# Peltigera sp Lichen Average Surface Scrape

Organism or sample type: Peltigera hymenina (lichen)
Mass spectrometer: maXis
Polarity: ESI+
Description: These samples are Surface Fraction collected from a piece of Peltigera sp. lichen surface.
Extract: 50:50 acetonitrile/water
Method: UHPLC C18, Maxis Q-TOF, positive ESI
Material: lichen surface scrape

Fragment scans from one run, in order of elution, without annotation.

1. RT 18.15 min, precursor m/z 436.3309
147.115|65, 149.024|53, 199.137|47, 204.182|49, 239.244|55
256.265|45, 263.142|57, 281.326|55, 283.279|48, 287.336|47
292.076|64, 319.851|53, 320.866|49, 337.274|45, 339.326|46
357.351|100, 363.073|46, 369.989|48, 372.194|47, 403.970|47
409.377|46, 421.371|47

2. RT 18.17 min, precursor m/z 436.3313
125.102|44, 137.123|45, 141.158|56, 149.019|51, 151.951|41
191.166|50, 207.139|45, 280.808|44, 283.284|87, 319.303|45
340.862|40, 342.879|43, 357.348|100, 358.357|67, 359.404|45
369.297|53, 371.157|47, 384.193|51, 421.354|49, 431.829|50
432.943|43, 434.315|43

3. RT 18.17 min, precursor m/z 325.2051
87.935|8, 123.929|8, 147.115|8, 159.087|5, 180.178|7
290.825|6, 317.853|5, 323.130|7, 325.209|100

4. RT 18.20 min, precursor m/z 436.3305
137.095|6, 147.115|6, 149.024|11, 149.130|7, 163.078|6
176.118|7, 187.142|6, 192.053|6, 197.226|7, 210.120|6
217.198|6, 231.218|7, 276.155|6, 301.286|6, 304.147|6
315.306|9, 339.342|6, 357.353|23, 373.262|6, 421.379|7
434.397|6, 436.337|100

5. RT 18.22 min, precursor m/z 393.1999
62.087|9, 147.121|9, 149.021|9, 152.069|8, 175.145|8
181.154|7, 182.010|9, 191.070|8, 199.154|8, 224.928|7
250.178|9, 268.170|7, 281.192|10, 285.868|9, 288.106|9
305.225|9, 325.210|100, 326.216|31, 333.084|8, 337.160|11
355.130|9, 391.280|9

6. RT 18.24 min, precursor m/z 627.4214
173.080|8, 214.127|8, 216.118|8, 217.108|20, 218.108|12
322.319|8, 325.212|83, 326.210|15, 326.251|7, 328.224|8
340.359|19, 349.122|8, 436.072|8, 451.235|8, 469.447|8
538.263|9, 551.204|7, 610.016|10, 624.624|19, 625.260|16
625.626|18, 627.427|100

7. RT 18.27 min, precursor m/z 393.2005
107.086|17, 149.053|19, 182.997|14, 222.757|14, 222.834|18
246.083|13, 260.909|14, 267.161|15, 269.188|13, 296.203|13
307.287|14, 324.255|16, 325.210|100, 326.213|25, 334.299|16
337.176|21, 349.218|18, 349.333|16, 364.241|14, 370.262|17
391.206|37, 391.315|21

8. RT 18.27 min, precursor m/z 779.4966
118.121|45, 149.048|46, 184.072|100, 208.103|42, 226.950|53
282.141|45, 287.192|47, 306.262|50, 314.192|52, 327.111|46
412.019|59, 426.388|45, 514.933|53, 530.335|43, 626.854|57
643.179|44, 693.535|50, 759.598|94, 767.098|49, 775.467|58
775.525|69, 777.596|95

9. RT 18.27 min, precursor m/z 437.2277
95.029|70, 116.910|68, 116.992|62, 127.129|68, 127.156|76
139.078|70, 145.100|89, 149.097|70, 171.110|100, 184.889|81
197.892|70, 217.096|60, 217.125|79, 227.139|68, 248.883|70
283.276|92, 302.290|73, 357.354|100, 392.201|65, 405.256|79
421.098|67, 435.362|100

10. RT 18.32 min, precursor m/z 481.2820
125.105|13, 125.131|8, 182.045|9, 217.106|8, 226.138|7
296.179|9, 321.324|28, 337.209|7, 340.220|9, 349.032|8
351.058|9, 398.060|10, 411.353|8, 421.359|11, 433.967|8
441.295|12, 461.425|48, 461.504|8, 462.430|28, 479.341|12
479.437|100, 481.284|78

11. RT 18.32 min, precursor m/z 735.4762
144.104|14, 147.937|7, 151.126|8, 158.961|7, 173.078|6
184.884|6, 218.144|9, 226.950|13, 236.152|24, 310.922|8
457.364|6, 472.339|7, 474.383|21, 475.381|14, 480.362|8
488.331|7, 535.283|9, 597.170|6, 700.439|6, 732.581|8
733.682|10, 735.487|100

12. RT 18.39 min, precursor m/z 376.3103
97.051|70, 121.096|70, 135.112|100, 173.071|81, 225.161|68
238.949|63, 249.159|72, 265.851|63, 274.175|65, 277.132|68
295.279|70, 306.158|65, 318.152|67, 329.245|60, 373.164|68
374.253|74

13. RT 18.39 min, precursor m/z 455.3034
87.991|68, 150.058|66, 177.127|68, 184.973|62, 216.897|69
275.825|66, 315.244|75, 320.852|56, 389.470|97, 398.843|65
413.216|59, 420.351|66, 424.253|62, 436.359|49, 437.353|61
452.766|68, 453.215|100, 453.335|94

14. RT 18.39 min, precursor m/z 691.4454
158.961|68, 184.889|54, 185.122|49, 194.097|58, 199.972|49
226.947|74, 260.180|61, 270.991|54, 277.205|50, 337.140|100
357.193|70, 377.312|79, 384.388|53, 447.892|53, 502.860|51
506.397|51, 527.223|62, 555.080|58, 607.389|60, 620.403|56
625.271|50, 688.476|63

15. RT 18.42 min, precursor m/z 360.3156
158.965|100, 184.110|77, 226.953|87, 260.838|71, 301.142|69
305.994|75, 314.933|75, 316.326|79, 358.205|62, 358.247|71
358.273|79, 358.364|81

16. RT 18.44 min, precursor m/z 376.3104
101.074|3, 106.047|4, 130.004|3, 156.133|3, 190.146|3
221.902|3, 225.178|4, 249.165|2, 265.199|4, 265.728|4
271.226|4, 305.152|2, 308.890|2, 325.001|2, 326.873|3
348.010|2, 350.316|2, 361.293|3, 371.760|2, 374.266|3
374.378|3, 376.316|100

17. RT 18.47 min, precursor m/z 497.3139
143.090|29, 149.133|27, 158.962|45, 199.073|20, 217.096|23
226.951|100, 270.175|19, 287.209|20, 315.173|21, 352.757|25
355.281|24, 360.324|55, 361.328|34, 366.000|19, 406.809|21
430.905|19, 437.296|68, 455.311|25, 456.287|19, 456.314|20
481.281|25, 495.339|30

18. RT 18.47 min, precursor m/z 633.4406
132.983|20, 158.966|32, 173.087|23, 204.974|21, 213.001|20
215.863|22, 226.948|43, 293.132|20, 294.935|40, 362.924|53
362.961|19, 405.264|22, 412.012|20, 430.913|27, 451.116|19
497.328|27, 538.895|22, 613.521|19, 630.892|22, 631.090|19
631.171|100, 631.487|28

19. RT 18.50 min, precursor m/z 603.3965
133.091|48, 139.074|38, 164.919|47, 173.077|100, 174.073|41
196.113|39, 217.105|42, 264.183|40, 265.117|46, 265.958|54
330.254|42, 331.224|49, 332.907|54, 340.661|46, 439.145|40
469.917|61, 479.348|41, 497.288|48, 584.318|40, 599.396|39
601.288|51, 601.385|90

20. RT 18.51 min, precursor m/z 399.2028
125.127|10, 150.090|9, 153.122|9, 162.977|9, 241.005|9
261.257|8, 271.798|9, 273.210|8, 299.160|8, 303.306|8
315.301|8, 331.007|10, 331.257|10, 332.911|11, 338.351|23
339.347|13, 360.319|8, 379.315|9, 396.296|9, 397.332|20
397.380|8, 399.208|100

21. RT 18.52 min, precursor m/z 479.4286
143.131|21, 154.883|24, 203.018|22, 203.134|18, 205.034|21
217.106|34, 226.150|21, 282.155|25, 291.237|18, 321.327|63
322.335|31, 395.262|20, 396.256|20, 397.208|21, 421.360|58
435.359|65, 436.356|19, 437.304|30, 460.397|21, 461.426|100
462.438|32, 463.438|21

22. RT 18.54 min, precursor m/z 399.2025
81.941|28, 95.083|37, 108.030|31, 142.128|29, 188.020|29
189.171|43, 238.254|29, 265.967|39, 277.258|47, 280.753|37
287.303|29, 315.075|29, 315.669|28, 322.312|28, 338.341|100
339.350|60, 360.323|49, 370.381|33, 386.769|43, 388.058|33
397.057|30, 397.337|51

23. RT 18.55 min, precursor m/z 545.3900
153.109|67, 162.946|60, 199.050|56, 200.962|100, 205.059|60
208.945|56, 222.751|67, 264.193|65, 265.946|56, 337.205|63
352.066|67, 399.215|56, 411.233|57, 476.333|57, 484.079|63
487.396|61, 497.159|57, 497.368|56, 507.504|85, 525.383|57
531.496|57, 543.363|76

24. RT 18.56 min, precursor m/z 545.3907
205.073|49, 217.105|51, 259.006|49, 275.196|47, 281.102|55
294.256|60, 308.208|45, 310.007|61, 323.330|47, 371.257|45
380.060|48, 458.343|53, 461.288|51, 488.423|79, 502.511|72
527.491|46, 527.610|53, 532.600|48, 539.938|53, 543.370|100
543.403|48, 543.515|46

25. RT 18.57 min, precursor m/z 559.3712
109.064|5, 154.053|5, 218.114|5, 226.953|5, 237.940|5
417.051|6, 431.387|6, 456.440|5, 457.299|5, 464.349|5
495.140|5, 500.434|5, 507.426|5, 521.357|5, 539.443|5
547.363|5, 547.997|5, 557.282|5, 557.360|5, 557.402|5
557.500|7, 559.378|100

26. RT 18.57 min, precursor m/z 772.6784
158.959|11, 192.020|7, 204.082|7, 226.949|22, 227.957|11
237.148|7, 238.060|7, 255.259|9, 314.833|9, 359.781|7
360.321|100, 361.323|36, 362.324|11, 430.919|10, 435.359|10
439.310|7, 456.938|7, 629.596|7, 634.874|11, 638.894|7
706.154|7, 728.995|7

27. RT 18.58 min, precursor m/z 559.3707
177.835|59, 221.150|63, 226.950|60, 245.138|100, 297.256|71
300.201|76, 393.219|70, 405.240|68, 406.186|71, 421.160|78
421.233|79, 423.131|59, 458.302|62, 481.071|71, 493.120|63
504.245|57, 517.316|71, 526.830|67, 543.247|79, 543.516|63
555.830|78, 557.473|60

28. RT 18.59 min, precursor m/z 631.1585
71.891|41, 158.963|68, 173.073|35, 176.970|45, 217.106|100
226.949|94, 257.283|36, 282.054|39, 294.172|40, 294.938|40
356.314|35, 362.858|40, 362.933|48, 363.916|35, 436.974|39
523.432|37, 564.148|35, 586.436|39, 620.948|42, 622.680|43
628.359|48, 629.188|55

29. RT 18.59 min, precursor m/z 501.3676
180.106|23, 199.070|22, 203.174|19, 226.951|100, 227.956|20
294.946|21, 300.898|24, 317.091|20, 362.983|20, 371.289|24
430.917|24, 432.927|23, 434.291|19, 437.249|19, 446.339|27
457.348|19, 469.231|21, 495.439|21, 498.318|26, 498.405|22
499.300|19, 499.350|20

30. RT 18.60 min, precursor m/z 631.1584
158.958|47, 167.029|18, 173.080|26, 226.951|100, 242.956|20
270.971|20, 276.169|21, 351.192|24, 357.152|19, 362.926|59
430.917|38, 446.116|19, 451.175|18, 498.896|26, 570.443|20
628.490|21, 628.886|30, 629.116|24, 629.196|33, 629.331|25
629.393|30, 629.437|56

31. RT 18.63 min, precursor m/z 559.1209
129.988|66, 190.940|52, 228.964|68, 300.211|66, 322.108|59
362.934|58, 393.294|59, 393.886|59, 431.305|62, 439.366|59
447.682|58, 476.216|60, 508.365|52, 511.849|51, 525.816|51
526.330|66, 536.311|56, 548.264|54, 555.845|56, 556.364|100
557.208|60, 557.416|77

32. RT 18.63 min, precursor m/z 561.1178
130.154|2, 219.098|2, 226.962|2, 362.183|3, 374.252|2
396.228|2, 475.651|2, 479.479|2, 487.861|2, 495.342|2
503.307|2, 511.363|2, 513.375|2, 518.399|2, 520.194|2
543.483|2, 544.087|2, 544.379|2, 559.052|2, 559.132|100
559.381|32, 559.557|2

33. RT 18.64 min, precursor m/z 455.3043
77.021|43, 109.071|35, 185.070|36, 185.130|37, 186.098|45
189.017|35, 191.180|42, 216.188|43, 235.167|36, 245.223|45
263.239|50, 297.331|36, 341.941|43, 365.349|50, 378.922|37
411.858|38, 412.302|41, 413.208|35, 435.362|46, 437.415|43
452.325|100, 453.323|38

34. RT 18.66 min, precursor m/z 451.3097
141.128|86, 150.063|85, 151.066|68, 158.977|80, 193.070|66
261.097|71, 265.054|85, 289.078|61, 315.156|73, 323.232|63
325.238|95, 354.997|78, 367.915|100, 382.316|66, 382.682|88
393.219|66, 394.658|63, 396.372|81, 413.383|83, 440.912|85
448.357|71, 448.736|69

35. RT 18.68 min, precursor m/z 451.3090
110.098|60, 184.895|69, 281.193|77, 297.339|56, 310.309|58
325.235|76, 349.189|89, 361.018|87, 363.287|79, 366.778|89
381.196|77, 383.765|63, 385.191|66, 392.143|73, 396.375|71
429.101|84, 432.294|81, 447.346|58, 448.279|48, 449.204|61
449.314|100

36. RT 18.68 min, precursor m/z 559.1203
135.064|62, 173.076|60, 179.085|72, 195.105|66, 226.959|93
256.148|100, 339.021|68, 352.898|76, 356.754|98, 357.145|74
366.934|62, 374.091|66, 377.208|59, 382.047|63, 411.899|88
420.862|69, 425.140|60, 517.462|75, 544.352|60, 555.869|69
557.472|85, 557.522|71

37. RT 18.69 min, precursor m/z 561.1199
173.077|16, 226.945|9, 302.215|8, 380.023|9, 422.325|10
427.878|8, 451.307|8, 459.343|8, 476.325|11, 491.121|8
518.010|9, 524.385|8, 535.220|8, 535.524|10, 543.470|9
558.340|13, 558.381|8, 558.568|8, 558.937|9, 559.134|45
559.381|100, 559.491|8

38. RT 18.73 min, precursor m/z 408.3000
122.055|7, 123.063|4, 150.087|4, 178.121|9, 192.132|4
206.110|4, 206.149|9, 220.166|7, 221.174|56, 222.181|15
236.161|13, 249.167|5, 249.206|3, 250.134|4, 250.176|100
251.180|12, 266.173|32, 267.171|5, 294.208|3, 362.301|9
363.299|7, 406.291|22

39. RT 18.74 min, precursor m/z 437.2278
111.880|8, 113.077|10, 123.146|10, 130.108|10, 145.099|9
149.021|8, 183.209|8, 184.889|9, 237.164|8, 268.744|9
283.282|8, 301.309|11, 316.673|8, 339.327|8, 357.356|24
371.143|18, 421.365|9, 430.870|8, 434.294|10, 435.297|14
435.357|19, 437.234|100

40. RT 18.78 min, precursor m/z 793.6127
154.922|9, 164.211|8, 178.127|19, 206.151|17, 207.162|9
221.172|39, 222.179|13, 236.161|12, 248.158|10, 249.163|10
250.176|49, 251.179|10, 266.172|40, 267.173|14, 267.776|8
334.299|18, 362.300|13, 406.295|13, 408.307|100, 409.315|38
785.007|8, 791.559|16

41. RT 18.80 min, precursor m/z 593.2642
61.924|29, 173.078|53, 192.036|29, 249.118|32, 262.126|32
314.272|41, 394.193|34, 423.028|30, 424.318|30, 457.316|32
460.253|41, 461.227|32, 525.375|30, 533.252|65, 537.417|31
549.993|35, 555.876|30, 589.510|31, 590.394|40, 591.016|31
591.380|100, 591.493|43

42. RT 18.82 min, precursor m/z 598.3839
158.960|45, 175.105|45, 217.102|51, 226.948|100, 257.215|46
281.021|47, 303.238|56, 305.161|44, 362.933|98, 442.360|45
461.287|57, 465.208|49, 506.583|45, 512.027|52, 531.888|47
580.606|48, 587.398|59, 594.273|68, 595.263|70, 595.359|88
596.295|86, 596.413|59

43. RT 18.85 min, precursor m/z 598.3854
95.085|53, 158.963|49, 184.234|65, 208.234|69, 237.142|55
238.115|73, 240.038|53, 320.171|53, 324.158|54, 336.324|66
369.878|52, 419.478|59, 430.914|79, 453.210|52, 463.184|55
464.311|58, 508.584|71, 530.907|52, 595.922|85, 596.219|59
596.449|100, 596.513|53

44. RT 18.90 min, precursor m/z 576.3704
159.027|53, 173.080|51, 180.970|62, 242.918|51, 263.152|55
267.031|59, 295.122|51, 296.676|50, 306.910|64, 352.335|55
368.911|50, 371.163|57, 386.706|62, 392.710|51, 442.891|62
474.814|66, 507.138|67, 533.507|51, 539.357|55, 541.319|51
573.397|100, 574.527|56

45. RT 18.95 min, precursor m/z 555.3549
171.092|26, 173.077|82, 203.103|24, 236.166|28, 251.203|30
264.992|30, 301.216|34, 336.932|26, 355.252|25, 359.900|34
409.304|30, 410.708|29, 438.291|25, 451.363|30, 464.265|26
465.330|56, 466.323|34, 475.426|29, 490.481|24, 495.343|100
496.356|47, 518.517|26

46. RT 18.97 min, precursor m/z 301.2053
122.978|50, 135.082|46, 217.102|47, 241.184|48, 242.800|47
251.158|42, 281.049|43, 282.275|54, 283.061|46, 283.174|100
299.246|48

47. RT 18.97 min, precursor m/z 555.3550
95.083|10, 143.972|14, 157.085|12, 173.079|100, 174.088|15
177.105|10, 188.886|12, 248.208|11, 249.140|13, 275.204|11
301.209|49, 302.213|14, 311.291|11, 465.340|17, 482.324|10
486.345|10, 487.276|13, 495.342|24, 496.347|15, 501.361|11
512.326|10, 552.367|12

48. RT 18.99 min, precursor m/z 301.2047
81.061|60, 129.984|70, 152.811|52, 154.012|52, 162.997|60
164.035|66, 184.883|58, 190.176|72, 227.817|88, 240.245|66
242.022|66, 247.080|54, 257.251|57, 258.251|60, 283.177|100
284.187|60, 288.143|63, 299.139|51

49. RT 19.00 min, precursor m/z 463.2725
109.096|5, 162.086|4, 166.905|5, 173.084|5, 175.963|4
250.178|4, 296.270|4, 326.060|4, 355.225|12, 356.221|4
366.015|5, 393.208|15, 399.757|5, 423.265|6, 439.932|6
441.366|4, 444.272|5, 449.966|4, 459.691|6, 460.331|4
461.282|6, 463.278|100

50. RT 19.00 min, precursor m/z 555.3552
96.938|8, 171.063|8, 171.144|8, 173.076|48, 178.201|9
193.158|8, 216.928|7, 245.285|7, 261.112|8, 301.210|100
302.210|31, 327.215|8, 393.265|8, 455.313|10, 465.341|8
477.358|10, 507.350|7, 512.997|7, 521.358|8, 528.397|7
553.659|7, 555.363|56

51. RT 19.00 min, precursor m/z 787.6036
133.824|8, 165.146|8, 181.122|9, 217.108|8, 226.948|10
266.175|7, 293.046|8, 300.128|7, 301.210|100, 302.214|35
362.299|11, 374.305|7, 385.177|7, 408.311|8, 437.192|11
515.877|7, 644.482|7, 768.796|7, 783.608|7, 784.583|8
785.517|10, 785.585|12

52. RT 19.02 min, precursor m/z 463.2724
159.128|40, 173.074|32, 175.149|39, 189.160|28, 198.203|31
206.813|30, 215.171|29, 221.174|28, 251.077|31, 324.894|29
325.285|31, 332.730|34, 333.300|30, 349.175|31, 355.222|100
391.828|34, 393.211|71, 397.395|31, 399.194|34, 407.368|30
461.272|39, 461.314|36

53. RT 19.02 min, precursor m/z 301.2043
117.074|65, 131.089|100, 184.892|59, 201.089|54, 220.107|61
228.814|77, 232.984|54, 236.825|64, 241.219|59, 262.217|64
268.983|54, 279.005|57, 283.172|75, 284.178|52, 298.063|59
299.088|64, 299.216|72

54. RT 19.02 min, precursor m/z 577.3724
102.967|29, 104.990|26, 173.079|28, 177.159|27, 203.056|25
205.085|31, 251.156|25, 297.140|33, 301.211|100, 302.203|26
417.151|33, 423.221|26, 437.783|27, 468.328|34, 509.884|33
511.341|26, 518.622|34, 519.348|25, 540.343|26, 573.372|28
574.035|27, 575.435|38

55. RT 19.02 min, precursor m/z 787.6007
158.970|6, 217.104|8, 252.874|9, 261.141|7, 288.770|6
301.212|100, 302.216|18, 303.136|5, 405.333|6, 413.274|12
455.311|8, 473.134|5, 671.413|5, 685.438|5, 702.007|6
755.540|8, 783.544|5, 784.192|5, 785.492|8, 785.565|8
785.679|8, 786.037|5

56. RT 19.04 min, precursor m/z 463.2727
123.122|24, 125.918|30, 155.148|23, 158.967|29, 229.796|23
317.230|19, 323.790|19, 330.862|21, 355.229|100, 357.224|19
357.736|25, 377.251|19, 393.209|23, 394.191|23, 399.178|20
419.325|24, 422.371|21, 426.138|20, 426.298|22, 447.485|25
460.794|43, 461.294|20

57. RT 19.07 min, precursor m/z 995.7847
175.145|15, 217.102|9, 371.159|10, 409.382|14, 410.394|12
437.180|16, 449.368|42, 450.379|21, 451.314|31, 451.375|10
452.311|12, 467.379|20, 504.920|12, 506.406|10, 509.397|100
510.401|37, 511.346|27, 511.404|9, 512.349|10, 527.403|55
528.413|16, 529.420|11

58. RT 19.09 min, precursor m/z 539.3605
137.058|25, 160.120|22, 173.092|24, 184.116|20, 190.116|20
203.140|20, 226.950|21, 257.187|21, 270.274|20, 337.151|25
402.201|25, 417.146|20, 434.684|21, 472.557|24, 474.991|24
479.345|100, 480.357|74, 481.359|41, 496.316|24, 499.158|21
537.307|24, 537.357|65

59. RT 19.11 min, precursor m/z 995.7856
191.175|7, 226.942|4, 379.909|4, 409.380|6, 430.895|4
449.374|29, 450.376|16, 451.379|3, 467.381|13, 468.387|5
505.370|3, 507.378|6, 509.392|100, 510.397|46, 511.342|4
511.396|9, 512.371|3, 527.405|56, 528.405|21, 529.421|4
577.372|3, 995.800|42

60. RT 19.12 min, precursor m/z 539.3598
109.104|6, 115.075|5, 125.133|6, 136.108|5, 138.138|6
161.134|6, 213.169|6, 256.134|6, 257.097|6, 353.994|5
437.314|5, 455.314|6, 458.944|6, 477.331|18, 478.333|7
479.345|38, 480.340|8, 481.360|9, 496.000|5, 537.345|12
537.583|6, 539.367|100
